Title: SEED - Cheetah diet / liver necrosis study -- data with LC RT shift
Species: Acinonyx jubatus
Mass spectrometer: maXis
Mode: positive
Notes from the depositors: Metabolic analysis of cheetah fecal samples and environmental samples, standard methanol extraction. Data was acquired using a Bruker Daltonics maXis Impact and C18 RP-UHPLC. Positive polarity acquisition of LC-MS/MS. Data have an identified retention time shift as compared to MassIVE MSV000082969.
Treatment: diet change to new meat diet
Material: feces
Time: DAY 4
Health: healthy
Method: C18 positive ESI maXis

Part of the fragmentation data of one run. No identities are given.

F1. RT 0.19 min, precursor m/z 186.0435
strong (>30%): 84.960
medium (5-30%): 97.970 116.970 128.940

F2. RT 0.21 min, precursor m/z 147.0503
strong (>30%): 84.960
medium (5-30%): 68.983 84.082 86.992 102.971 105.003
weak (<5%): 88.952

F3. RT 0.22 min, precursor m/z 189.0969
strong (>30%): 84.960
medium (5-30%): 68.983 86.993 102.970 105.003
weak (<5%): 99.030 117.041

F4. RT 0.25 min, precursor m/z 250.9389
strong (>30%): 84.960 132.102
medium (5-30%): 84.080 98.975 102.970 104.108 110.071 128.987 133.106 158.928 163.028 176.938
weak (<5%): 110.975 120.980 123.056 140.918 143.003 145.017 155.081 214.922 232.118

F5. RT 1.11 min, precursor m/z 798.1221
strong (>30%): 160.075 177.102
medium (5-30%): 132.043 132.080 161.080 178.104 622.032

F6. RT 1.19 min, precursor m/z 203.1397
strong (>30%): 84.960
medium (5-30%): 74.952 86.097 97.969 100.074 100.934 118.943 120.082 128.940 138.021 156.033 174.045
weak (<5%): 102.973

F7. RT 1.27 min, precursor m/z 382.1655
strong (>30%): 184.028 202.039 220.049
medium (5-30%): 84.961 156.034 174.044 185.030 203.042 283.096 301.109
weak (<5%): 138.023

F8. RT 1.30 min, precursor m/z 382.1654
strong (>30%): 184.028 202.039 220.050
medium (5-30%): 156.033 174.044 185.031 203.042 283.096
weak (<5%): 84.961 138.023 301.109

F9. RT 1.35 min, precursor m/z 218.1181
strong (>30%): 122.058 137.060
medium (5-30%): 84.961 100.076 119.049 128.055 138.023 146.065 156.012 156.033 172.005 174.045 192.054

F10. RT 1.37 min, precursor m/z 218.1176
strong (>30%): 122.058 137.060 156.033
medium (5-30%): 82.065 84.960 100.077 119.049 128.055 138.023 146.065 156.013 174.044 192.058
weak (<5%): 157.037 172.007

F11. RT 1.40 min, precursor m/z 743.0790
strong (>30%): 644.012
medium (5-30%): 122.059 645.013

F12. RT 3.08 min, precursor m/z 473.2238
strong (>30%): 195.077 223.071
medium (5-30%): 116.071 196.080 224.075 232.146 294.143 322.139
weak (<5%): 213.089

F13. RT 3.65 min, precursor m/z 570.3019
strong (>30%): 162.055 275.138
medium (5-30%): 86.096 134.060 136.075 163.056 225.161 245.185 247.146 248.152 271.166 276.143
weak (<5%): 143.117 171.114 186.124

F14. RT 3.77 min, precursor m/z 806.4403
strong (>30%): 233.165 257.124 261.159 318.182 328.164 404.192 475.229 489.278 517.273 546.286 560.319 588.313 806.436
medium (5-30%): 120.081 186.087 219.131 229.127 301.150 325.187 429.211 671.359 788.423

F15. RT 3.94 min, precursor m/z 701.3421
strong (>30%): 220.133 267.117 293.096 406.181
medium (5-30%): 86.097 104.053 132.103 159.059 162.056 189.069 201.070 225.162 245.186 248.128 268.119 275.139 294.099 295.090 302.152 407.182 537.273 555.287

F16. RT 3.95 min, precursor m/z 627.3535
strong (>30%): 166.062 235.119 533.316 533.810 585.371 624.036 627.355
medium (5-30%): 110.072 161.091 175.116 207.124 209.137 211.146 236.123 237.136 334.186 423.196 484.786 485.286 522.265 534.315 586.377

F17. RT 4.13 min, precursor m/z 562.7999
strong (>30%): 215.140
medium (5-30%): 70.067 155.047 172.071 186.123 214.118 216.141
weak (<5%): 211.144 217.141 224.068 370.140

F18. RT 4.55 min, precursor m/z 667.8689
strong (>30%): 229.155
medium (5-30%): 169.134 183.149 197.129 211.144 214.118 230.157 407.265 425.273
weak (<5%): 308.201 584.240

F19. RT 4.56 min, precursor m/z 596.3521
strong (>30%): 343.166 344.172 345.178 470.265
medium (5-30%): 346.181 468.250 469.255 471.268 593.331 594.336 596.352

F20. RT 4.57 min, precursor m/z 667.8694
strong (>30%): 229.155
medium (5-30%): 70.066 143.118 169.137 171.115 172.069 183.147 197.129 211.144 212.142 214.115 229.120 230.154 259.107 308.194 317.038 335.051 622.032 634.299 655.288 665.287
weak (<5%): 388.145

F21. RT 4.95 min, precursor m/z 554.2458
strong (>30%): 554.246
medium (5-30%): 536.233
weak (<5%): 165.092 391.164 426.204 445.220 463.233 465.230 518.228 537.236 538.241 551.359

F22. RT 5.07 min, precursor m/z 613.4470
strong (>30%): 180.102 289.216
medium (5-30%): 181.105 207.138 253.195 271.206 290.221 307.225
weak (<5%): 305.184

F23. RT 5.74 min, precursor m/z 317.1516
strong (>30%): 180.102
medium (5-30%): 120.080 124.077 138.091 181.106 204.032 206.048 222.043 224.061 240.055 242.070 258.067
weak (<5%): 106.065

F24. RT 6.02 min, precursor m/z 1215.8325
strong (>30%): 435.249 819.508 820.512 821.519 822.524 825.526
medium (5-30%): 436.252 823.515 824.513 826.527 827.525
weak (<5%): 838.527

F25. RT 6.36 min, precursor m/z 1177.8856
strong (>30%): 357.279
medium (5-30%): 339.269 358.283 375.290 785.592 786.596
weak (<5%): 376.293

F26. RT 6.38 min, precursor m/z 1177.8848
strong (>30%): 357.279
medium (5-30%): 339.268 358.283 373.274 375.290 785.593 786.597
weak (<5%): 376.293

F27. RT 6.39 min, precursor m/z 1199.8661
strong (>30%): 413.267 414.271 415.283
medium (5-30%): 416.286 433.293 807.574 808.575

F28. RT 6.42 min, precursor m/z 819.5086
strong (>30%): 429.237 447.242 819.511
medium (5-30%): 430.239 448.251 449.256 465.255 466.258 467.269 625.381
weak (<5%): 450.261

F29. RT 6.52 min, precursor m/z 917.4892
strong (>30%): 917.489

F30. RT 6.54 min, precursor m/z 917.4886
strong (>30%): 917.488
weak (<5%): 437.209

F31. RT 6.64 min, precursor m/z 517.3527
strong (>30%): 184.074 517.349
medium (5-30%): 104.107 125.000 163.018 258.111 337.270 460.260 473.295 502.325 515.335
weak (<5%): 455.283

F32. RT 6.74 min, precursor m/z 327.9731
strong (>30%): 142.005 291.996 327.974
medium (5-30%): 143.009 177.984 264.984 266.984 293.006 293.993 295.002
weak (<5%): 68.988 118.990 123.995 144.001 176.982 312.333 313.333

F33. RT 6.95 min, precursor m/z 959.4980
strong (>30%): 959.499
weak (<5%): 170.051

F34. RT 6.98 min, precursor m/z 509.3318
strong (>30%): 165.091 245.048 285.078
medium (5-30%): 166.094 205.124 206.127 246.052 247.048

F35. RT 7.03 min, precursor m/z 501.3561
strong (>30%): 501.355
weak (<5%): 149.013

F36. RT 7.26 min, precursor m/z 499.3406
strong (>30%): 415.254 433.265 451.273 499.341
medium (5-30%): 397.240 416.252 434.266 452.279
weak (<5%): 398.250 497.363

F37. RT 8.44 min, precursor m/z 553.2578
strong (>30%): 550.629 551.631
medium (5-30%): 80.948 298.346 553.256
weak (<5%): 251.102

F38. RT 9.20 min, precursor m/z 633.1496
strong (>30%): 633.151
medium (5-30%): 223.063 357.070
weak (<5%): 181.085 195.099 287.003 301.062 311.143 355.073 355.218 356.071 358.063 361.025 371.100 431.096 631.448

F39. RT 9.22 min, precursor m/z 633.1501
strong (>30%): 633.149
medium (5-30%): 357.067
weak (<5%): 123.042 225.061 226.046 251.100 267.004 287.013 299.067 300.065 301.058 355.073 356.064 358.072 360.028

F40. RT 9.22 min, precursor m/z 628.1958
strong (>30%): 223.065 225.043 285.012 299.060 355.068 356.070 359.029
medium (5-30%): 73.048 123.043 137.056 196.108 197.082 224.067 266.999 281.052 286.009 300.064 357.066 371.101 373.084 429.088 625.028

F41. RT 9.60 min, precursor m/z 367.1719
strong (>30%): 82.944 121.064 184.890

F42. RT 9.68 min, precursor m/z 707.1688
strong (>30%): 707.169
weak (<5%): 197.079 279.120 287.004 299.074 300.056 301.056 355.070 356.068 357.067 358.071 359.029 360.033 361.022 430.095 431.086

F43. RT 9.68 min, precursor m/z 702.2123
strong (>30%): 285.007 299.062 355.071 356.071 359.028 429.090
medium (5-30%): 149.046 223.064 225.047 281.053 297.081 300.063 341.016 342.020 357.063 358.064 360.029 361.029 371.097 372.106 373.101 445.116

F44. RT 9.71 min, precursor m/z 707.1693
strong (>30%): 707.169
weak (<5%): 73.046 123.041 223.066 224.067 266.999 282.056 299.066 300.063 301.067 345.766 355.070 356.073 357.069 358.072 359.037 361.031 373.101

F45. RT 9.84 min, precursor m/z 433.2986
strong (>30%): 164.987 179.001 180.980 194.996 197.011 213.007 229.001
medium (5-30%): 166.985 180.001 195.997 196.978 198.992 210.988 214.987 216.994 230.000 231.005 247.015 249.078 267.092 281.105 433.299

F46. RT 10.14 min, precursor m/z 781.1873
strong (>30%): 781.188
medium (5-30%): 355.071 356.071 357.066
weak (<5%): 149.045 197.080 223.060 224.064 225.052 282.052 299.064 301.059 358.065 359.025 361.026 371.102 373.103 374.100 429.091 430.084 431.092 447.112

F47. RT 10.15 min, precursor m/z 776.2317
strong (>30%): 299.061 355.071 356.072 359.029
medium (5-30%): 149.044 223.064 224.064 225.045 225.063 266.999 281.052 282.048 285.009 297.082 300.062 341.019 357.068 360.032 371.102 372.102 373.103 429.086

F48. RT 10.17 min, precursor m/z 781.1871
strong (>30%): 781.187
medium (5-30%): 301.060 355.071 356.077 357.067 359.028
weak (<5%): 147.068 223.064 225.052 255.120 281.048 285.006 299.068 300.063 343.007 360.029 362.025 371.102 373.099 374.097 431.086 641.363

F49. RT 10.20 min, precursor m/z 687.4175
strong (>30%): 685.441 687.416
medium (5-30%): 123.043 209.076 237.109 253.103 381.182 391.303 685.566

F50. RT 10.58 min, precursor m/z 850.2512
strong (>30%): 299.063 355.069 359.027 371.101 429.088
medium (5-30%): 223.064 267.003 281.049 285.013 286.006 297.081 298.086 300.063 341.019 356.071 357.069 360.032 372.104 373.092 430.084 445.123 446.118

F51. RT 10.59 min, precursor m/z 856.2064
strong (>30%): 356.073 357.068 856.208
medium (5-30%): 149.046 221.088 223.060 283.021 283.045 285.009 299.063 300.060 301.060 343.018 355.071 358.067 359.061 371.101 373.090 374.089 430.082 431.081 445.125

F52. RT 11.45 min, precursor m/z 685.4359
strong (>30%): 685.436

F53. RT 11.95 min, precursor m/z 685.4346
strong (>30%): 685.436
medium (5-30%): 90.978 237.114 683.440
weak (<5%): 123.041 132.986 162.993 179.065 193.087 197.079 210.084 216.920 223.097 226.952 241.109 295.150 311.150 323.145 347.179 351.176 399.196 683.318

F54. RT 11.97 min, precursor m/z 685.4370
strong (>30%): 685.436
medium (5-30%): 158.963 683.436
weak (<5%): 123.042 197.075 207.099 209.081 211.091 216.924 226.952 237.108 329.158 683.357
